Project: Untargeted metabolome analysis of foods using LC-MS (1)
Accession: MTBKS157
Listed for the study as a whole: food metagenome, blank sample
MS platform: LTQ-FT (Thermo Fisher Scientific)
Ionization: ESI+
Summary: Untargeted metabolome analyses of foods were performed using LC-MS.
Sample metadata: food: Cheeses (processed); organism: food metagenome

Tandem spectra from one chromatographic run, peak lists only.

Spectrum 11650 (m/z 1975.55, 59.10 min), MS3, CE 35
957.6350 7
1631.7261 3
1687.0154 3
1702.7986 36
1772.2432 2
1778.5386 12
1845.3655 3
1896.5281 2
1903.2878 12
1905.5154 15
1918.4338 100
1923.9504 2
1929.8674 8
1936.7209 3
1938.3669 39
1939.6953 5
1945.5525 55
1949.0398 12
1951.3967 8
1958.5063 24
1962.2202 5
1972.0852 26

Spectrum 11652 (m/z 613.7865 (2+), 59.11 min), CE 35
294.1091 6
322.0774 25
392.1318 3
403.0675 8
421.0540 46
453.2321 3
474.1053 2
492.1147 64
522.1474 3
531.1981 15
570.3969 6
590.9292 3
641.3636 10
717.3834 3
735.4197 74
736.1836 7
740.4020 5
761.0361 7
796.4971 3
806.3968 100
905.5384 36
914.6691 3
962.1666 5
1061.2914 88

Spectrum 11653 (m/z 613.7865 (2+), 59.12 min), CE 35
265.1469 2
294.1027 5
322.0358 25
393.1644 3
403.1160 4
421.0582 57
422.0027 3
453.2957 5
471.1126 2
474.3950 3
491.2708 7
492.2314 50
531.3004 13
532.1758 2
570.4308 12
571.3058 3
596.0115 3
641.3199 6
735.4286 68
736.5249 6
740.4537 5
788.5525 2
806.4210 100
807.4650 11
855.4040 7
905.3718 30
906.3214 8
962.1461 9
1043.4299 4
1061.2711 80
1062.2458 12

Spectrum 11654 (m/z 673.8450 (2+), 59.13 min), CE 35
247.0383 6
266.9911 4
295.2372 7
313.2834 7
318.1861 18
460.2206 11
503.9500 2
517.7220 4
534.2709 3
559.2816 17
562.3791 59
591.2573 41
592.5373 2
601.3896 3
615.3969 3
651.0283 2
663.7388 3
664.8690 5
767.6027 2
770.7328 2
785.4348 100
788.3823 23
807.5248 2
810.7875 3
821.8973 3
848.3120 2
865.2314 3
887.5364 48
909.1205 2
1029.5112 69
1034.4869 99
1082.4183 5
1181.5310 62
1229.6331 3

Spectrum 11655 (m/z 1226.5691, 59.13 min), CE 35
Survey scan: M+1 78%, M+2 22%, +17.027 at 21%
449.3323 100
479.3466 10
605.3512 16
654.4342 12
771.9888 10
841.6483 17
928.0270 25
953.4485 42
990.4281 9
1006.7908 11
1032.4338 17
1033.9788 20
1050.3054 20
1052.7720 85
1057.8572 14
1059.5325 20
1094.7325 66
1098.0858 83
1127.8459 29
1128.6309 45
1139.8174 54
1154.6577 28
1159.8782 28
1174.8658 14
1184.6418 8
1190.3049 35
1195.2659 35
1198.5002 20
1210.1082 17
1216.8639 38

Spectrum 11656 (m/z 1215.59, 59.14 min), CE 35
562.6253 9
582.1274 12
788.1393 7
809.7562 6
821.1990 8
887.0892 7
899.7083 15
900.6765 21
906.5793 10
934.0009 7
935.7714 18
938.6075 6
965.1888 7
973.0576 11
974.0797 19
985.4774 9
986.8966 11
1017.0931 8
1046.9521 14
1047.6791 9
1049.9153 14
1052.6559 18
1056.1383 100
1057.2505 15
1058.5605 46
1059.2755 14
1091.5637 93
1092.4668 47
1117.7050 7
1124.1919 18
1131.8875 17
1132.9202 12
1165.8785 7
1166.5746 7
1182.3705 12
1197.5193 6

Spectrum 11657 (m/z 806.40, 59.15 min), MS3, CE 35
265.0268 3
298.2312 2
326.1374 8
374.1147 2
382.1122 5
397.2676 5
400.5452 6
453.4242 7
473.3566 3
476.4824 3
491.2842 72
496.2461 3
514.4012 6
542.4733 9
570.3381 9
613.4391 17
623.3035 23
638.3459 17
641.3471 100
735.3544 2
760.5584 3
788.5009 12

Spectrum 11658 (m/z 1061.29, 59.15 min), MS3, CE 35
500.1260 100
570.6915 36
603.2805 16
891.3855 65
892.6326 21
944.4077 43
962.5665 67

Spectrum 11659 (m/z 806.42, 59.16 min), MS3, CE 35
316.3651 3
326.2166 7
376.4794 2
397.2548 3
445.3495 3
471.2117 4
473.3909 7
491.2939 52
524.3989 8
552.4799 3
579.7007 2
613.4322 12
623.2363 3
638.2222 27
641.4081 100
743.2953 2
788.4645 5

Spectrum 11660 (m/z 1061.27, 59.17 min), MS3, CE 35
534.5645 100
740.1991 50
914.7605 27
967.5635 59

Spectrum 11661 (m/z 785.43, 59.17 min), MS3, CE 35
246.9603 2
267.2245 5
326.2021 31
376.3116 9
394.1079 3
403.8185 3
413.1332 2
428.5996 2
445.2233 6
455.5610 7
473.2646 54
475.4548 10
503.1415 20
551.6310 5
559.3064 8
575.3072 7
592.4891 69
602.1171 17
619.7877 2
620.3962 100
698.3997 3
749.4662 5
767.7808 5

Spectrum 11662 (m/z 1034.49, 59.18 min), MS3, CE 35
392.1362 7
427.3025 4
460.2509 19
471.4101 21
493.9697 23
496.3484 35
503.3100 13
542.4183 8
564.5024 25
582.2205 13
620.2682 9
641.6531 15
675.1034 7
709.6798 37
712.5672 9
740.4177 47
756.8882 9
760.5463 11
772.4701 17
780.2185 19
788.2861 16
790.3295 37
808.3040 37
848.0825 30
864.3556 10
874.5173 50
892.3610 15
897.7302 22
935.4749 45
961.4969 14
963.4677 100
1006.3999 58
1016.5908 22

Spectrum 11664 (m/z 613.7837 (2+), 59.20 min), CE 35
276.1628 2
294.1855 3
322.1668 24
403.0981 4
421.1264 38
453.2548 3
471.2651 4
474.2820 2
492.0732 51
531.3316 12
570.3691 5
641.4368 10
717.5466 3
735.4125 65
736.2989 3
740.3514 5
806.4931 100
887.5663 2
905.4893 26
962.4959 4
1043.1255 3
1060.7949 17
1061.4338 63

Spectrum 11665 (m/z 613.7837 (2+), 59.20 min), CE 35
294.1246 6
321.4151 2
322.1120 29
403.0003 4
421.0529 52
422.1965 5
453.3672 2
492.0327 66
493.1356 4
531.2983 17
570.3582 8
641.3979 7
717.4420 4
735.4046 70
736.3925 11
740.3165 5
788.4762 2
806.4160 100
807.5174 13
887.4405 2
905.4262 26
906.4523 3
962.2020 7
1043.2267 4
1061.2698 83
1062.3827 16

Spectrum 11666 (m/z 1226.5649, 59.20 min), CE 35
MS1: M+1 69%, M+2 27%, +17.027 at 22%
681.5134 32
750.6208 26
792.3510 37
810.4858 26
888.1787 58
925.0508 15
931.6337 13
1009.7336 21
1021.5486 7
1034.0659 29
1034.9333 21
1048.8516 67
1052.6088 24
1055.6396 83
1069.1255 44
1102.4989 22
1119.3196 74
1133.6312 92
1134.2903 73
1137.5729 27
1139.8262 33
1152.1912 24
1169.4945 100
1193.0535 90
1194.7727 30

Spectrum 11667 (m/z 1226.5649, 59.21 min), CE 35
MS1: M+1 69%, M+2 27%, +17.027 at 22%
471.5183 23
491.3494 15
735.4174 100
779.4924 16
806.2872 35
839.6503 17
859.1953 13
928.6819 23
962.2577 8
1052.5608 37
1053.9017 28
1061.3999 27
1063.6113 43
1078.1605 11
1079.8231 5
1131.2772 16
1190.5691 11
1191.4512 16
1208.5728 26

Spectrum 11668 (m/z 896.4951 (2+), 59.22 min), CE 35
473.3605 55
519.7985 6
571.5948 2
572.3696 4
583.7114 3
610.4329 3
671.2877 3
687.6742 2
698.1755 11
744.0984 2
751.5767 5
752.9970 26
757.4227 3
775.0623 3
781.5692 2
799.2341 3
806.3094 4
821.6768 3
833.1003 7
852.5490 5
926.2471 6
956.4177 5
968.5503 4
1001.6536 3
1005.1951 4
1032.8224 27
1100.1475 5
1197.3401 5
1220.3224 21
1286.4628 4
1301.5833 7
1319.5012 100
1761.4779 3

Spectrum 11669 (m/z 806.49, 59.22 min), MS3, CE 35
226.7729 4
237.5848 2
326.0867 8
356.1215 4
382.3452 2
397.5134 3
425.1951 5
445.4439 10
453.2950 16
471.3354 5
473.1450 8
491.1719 67
494.3075 3
496.2422 3
499.3843 4
514.4152 3
524.5234 19
526.2859 3
542.3431 17
613.4578 16
623.2841 13
638.3815 28
641.4002 100
760.1808 3
788.5115 12

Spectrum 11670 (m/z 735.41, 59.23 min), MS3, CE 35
227.1175 9
258.5858 2
326.2285 29
425.4432 10
455.1979 5
471.3889 14
473.2539 11
491.3287 93
524.4171 4
542.3879 7
570.3761 100
638.0826 2
638.7695 3
717.3934 6

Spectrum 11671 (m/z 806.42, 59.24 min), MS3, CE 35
226.9977 3
245.1280 4
326.2166 10
344.6197 3
374.3449 6
379.2596 2
382.2589 5
397.1940 4
413.0817 2
425.3777 3
453.2201 7
473.2755 12
490.7360 4
491.4103 57
496.5001 6
523.6176 2
524.2846 14
542.3439 10
544.3257 3
552.3947 3
570.4543 5
613.4915 21
623.3293 11
638.4196 43
641.4421 100
735.7055 2
760.6440 2
770.2243 3
788.5151 12

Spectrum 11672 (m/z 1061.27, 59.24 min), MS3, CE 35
492.0254 100
883.5399 25

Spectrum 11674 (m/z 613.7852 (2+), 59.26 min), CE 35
294.0719 8
321.9882 32
403.1308 5
421.1596 46
437.4141 3
473.9486 2
491.4849 12
492.2596 44
531.2022 15
542.2263 2
570.2838 8
597.6141 2
641.3486 7
734.9713 5
735.5863 81
740.5710 6
806.5011 100
887.3315 2
896.5258 2
905.5204 35
962.0175 4
962.6347 3
1043.3141 5
1061.3441 96

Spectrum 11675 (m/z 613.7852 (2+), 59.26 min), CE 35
294.0724 7
322.0577 29
392.9180 3
403.2245 2
404.2109 2
421.1541 47
453.3312 3
491.4959 15
492.1721 47
493.1619 3
531.2804 11
570.2711 10
641.2742 5
735.3740 69
736.3489 11
740.3687 5
788.5060 2
806.4048 100
807.4377 14
905.4028 30
906.5073 3
962.2090 5
1043.3372 2
1061.2764 92
1062.3503 12

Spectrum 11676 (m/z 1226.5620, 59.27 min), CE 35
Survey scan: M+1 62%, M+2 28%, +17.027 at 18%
507.4607 55
726.5083 12
737.1959 38
740.5052 10
806.7434 11
830.9400 63
907.3203 15
939.7793 7
941.5436 42
995.8877 6
1006.7635 22
1016.2036 10
1024.6555 9
1029.2109 29
1049.8949 59
1052.5392 45
1094.4465 77
1095.3035 6
1096.6775 5
1098.0044 11
1102.4236 28
1139.2791 95
1152.8615 7
1187.2004 100
1198.6787 54
1210.5543 20
1212.0496 30

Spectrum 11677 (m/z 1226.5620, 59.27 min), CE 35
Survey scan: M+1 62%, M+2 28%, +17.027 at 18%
379.9135 28
421.4065 14
504.5491 6
640.8712 8
682.4177 6
708.6281 13
735.4162 100
788.3004 3
806.8192 3
848.9218 44
905.1550 18
957.4572 23
961.6868 14
962.6276 17
984.6033 18
1000.3812 10
1019.1509 11
1024.6024 21
1033.6194 31
1061.5310 20
1148.5601 13
1152.7466 16
1153.3765 8
1162.7322 8
1169.1443 11
1178.1589 11
1199.7893 16
1208.7062 31
1215.1206 9
1215.8365 10

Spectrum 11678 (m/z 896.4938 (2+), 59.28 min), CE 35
367.0956 4
473.2869 59
555.0757 4
572.3865 16
595.1550 8
687.1614 7
692.6495 5
698.5430 11
699.5769 7
744.1921 4
753.0670 30
754.2281 6
764.7289 4
765.4211 6
807.5928 4
831.1357 30
875.1624 10
879.2250 5
882.0643 4
934.0704 19
964.8708 5
968.6558 5
1032.5583 26
1033.5488 4
1076.2537 5
1096.8513 20
1111.8074 11
1197.5513 14
1219.8907 4
1220.6134 21
1239.2583 13
1319.3365 100
1320.0836 9
1320.9182 6
1325.3313 4
1478.6588 8

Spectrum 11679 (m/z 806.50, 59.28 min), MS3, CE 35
277.1878 3
315.7981 2
326.1423 13
376.5315 3
379.0834 5
397.2485 4
445.5185 5
453.0658 6
471.2386 4
473.2012 6
491.3577 64
496.3914 7
499.3244 4
514.5044 4
524.2247 4
526.2609 4
540.3914 7
542.3754 4
570.5034 8
613.4830 21
623.4473 11
638.3153 41
641.3188 100
659.3331 2
770.5770 2
788.1996 14

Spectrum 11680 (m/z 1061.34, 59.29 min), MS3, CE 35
444.6015 21
492.1205 53
543.4905 25
659.2058 14
736.1139 100
740.5004 45
891.6459 61
943.6637 14

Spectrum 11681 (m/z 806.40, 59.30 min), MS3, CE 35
326.1404 21
351.4570 2
382.3470 4
387.4128 3
397.4348 5
415.2662 2
425.6810 3
445.2265 2
471.2092 11
473.3835 8
478.9246 2
491.2963 67
499.3120 4
524.2874 12
542.2838 18
552.1955 2
570.5113 10
613.4725 18
623.4918 7
638.4299 54
641.4445 100
735.4536 8
760.4269 4
788.4770 15

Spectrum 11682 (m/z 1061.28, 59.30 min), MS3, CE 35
613.6138 15
729.6279 100
758.8057 29
868.5389 13
893.8033 21

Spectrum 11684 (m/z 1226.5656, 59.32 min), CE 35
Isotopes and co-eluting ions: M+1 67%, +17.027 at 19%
473.3531 10
491.0902 32
492.4100 3
528.4261 6
570.5691 3
638.3068 4
735.4129 100
736.1505 29
747.1631 5
782.2621 24
787.6307 10
792.7150 13
806.4733 28
817.0272 5
859.1388 11
914.3297 3
962.0759 25
962.6766 5
1003.7998 3
1043.3788 3
1048.2803 7
1052.6486 29
1053.7607 49
1061.4175 52
1062.5884 16
1074.5830 6
1094.8815 15
1152.6519 3
1182.8466 4
1199.0616 17
1208.5846 18
1209.4226 20

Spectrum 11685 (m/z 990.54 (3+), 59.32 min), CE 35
672.5135 5
715.4293 5
737.3193 5
795.3682 5
859.4963 7
898.6536 9
909.4366 9
925.0631 4
938.0249 8
941.0205 18
951.1498 59
1088.4342 16
1094.8580 7
1114.0343 5
1127.5481 4
1151.8948 8
1223.0170 5
1251.3992 11
1264.5513 14
1369.6364 19
1426.0114 4
1508.5958 6
1817.3116 5
1895.8529 5
1904.0233 16
1933.7576 100
1943.7296 28
1955.8651 12
1968.8173 7
1976.2214 9
1982.8640 35
1984.4913 22
1986.3173 9
1990.1556 14
1992.7009 12
1995.9261 11

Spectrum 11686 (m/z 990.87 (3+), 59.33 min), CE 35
731.1653 6
849.7029 6
882.5569 10
898.7032 9
909.3459 7
913.2671 8
937.8480 6
940.9994 15
941.8280 8
951.3031 100
952.6306 6
975.2510 13
1035.8805 8
1046.6963 6
1054.3220 7
1088.2902 13
1112.1790 6
1114.1224 12
1151.9470 12
1251.3035 21
1264.7151 28
1332.5001 7
1369.5526 32
1370.2223 17
1508.4310 7
1817.5844 10
1928.6451 19
1937.4154 13
1942.5051 15
1944.1195 10
1946.0804 15
1955.4338 25
1956.8308 6
1961.4519 9
1970.1487 19
1979.4021 6

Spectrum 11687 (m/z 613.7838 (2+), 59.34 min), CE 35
294.2137 7
321.9706 39
323.0638 6
392.6396 3
403.1387 5
421.1061 73
422.2065 13
453.4973 4
474.1013 6
492.0768 91
493.1922 20
531.5425 26
532.3986 4
570.2330 11
571.3998 4
575.1042 3
641.5218 9
642.3607 3
735.3997 87
736.4523 48
737.4105 8
740.4024 10
741.6406 4
788.6056 3
806.4431 100
807.4518 51
808.3503 3
905.4194 24
906.4991 25
962.2671 9
963.3623 5
1043.3362 6
1044.3167 5
1061.3318 92
1062.3098 69
1063.3911 5

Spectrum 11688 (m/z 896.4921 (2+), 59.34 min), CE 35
447.3637 12
473.3778 54
572.2020 32
597.3257 11
636.3952 13
698.4460 22
725.4060 11
740.6085 5
744.0715 9
753.0152 29
755.6860 10
776.6020 8
777.3986 27
781.4899 25
801.5065 6
805.7518 9
811.6946 7
821.3951 11
858.7082 26
873.9999 13
878.3398 14
898.6640 7
944.8550 45
995.6810 31
1012.4788 11
1032.7157 69
1179.5227 6
1187.0186 7
1202.6101 8
1220.5613 19
1300.6364 6
1301.7787 15
1319.3346 100
1332.6898 11
1769.3000 11
1791.9949 6

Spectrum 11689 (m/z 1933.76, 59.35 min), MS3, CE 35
1119.3362 17
1737.8418 3
1746.3311 12
1832.8777 3
1839.1855 3
1851.1758 2
1880.2239 2
1886.4426 6
1892.5820 2
1895.1116 3
1905.8030 100
1910.8518 91
1914.6194 4
1915.5154 6
1917.3972 7
1918.7009 4
1919.7788 42
1920.3833 6
1921.0977 90
1924.3455 6
1928.2446 15
1930.3938 7

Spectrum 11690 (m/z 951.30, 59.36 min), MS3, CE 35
438.2805 14
559.8764 10
625.5335 33
672.4158 9
715.8425 15
774.2206 100
781.4595 29
800.9728 9
802.3959 16
861.8946 17
882.5281 64
913.4992 42
921.8105 7
939.8313 14

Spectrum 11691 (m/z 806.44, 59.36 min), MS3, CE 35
326.0906 22
397.4347 3
445.3088 3
471.1262 5
473.3576 4
491.3420 75
499.3311 2
524.3347 6
542.3063 14
638.3726 26
641.4391 100
735.5334 6
788.4846 6

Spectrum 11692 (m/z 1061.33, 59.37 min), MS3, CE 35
420.9539 72
492.0914 41
542.4031 92
570.3927 56
641.5782 77
736.0754 100
746.2888 65
848.5431 78
1043.1165 70

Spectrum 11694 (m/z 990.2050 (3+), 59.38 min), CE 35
548.0911 10
576.7738 5
615.8594 6
730.9755 6
852.7955 5
854.9833 4
882.6010 5
898.5652 12
907.9061 5
937.9028 8
941.0975 6
946.3491 6
951.2230 50
979.4178 4
1088.3853 24
1114.0759 9
1151.7715 8
1217.2937 5
1227.0745 7
1251.3313 12
1264.6013 24
1369.6300 20
1508.7117 12
1818.4608 5
1874.4794 7
1876.9006 10
1955.0297 23
1966.5554 5
1968.3429 6
1970.4948 29
1973.6669 87
1988.1906 100
1989.8469 7
1992.9988 21
1995.3665 7
1999.0984 13
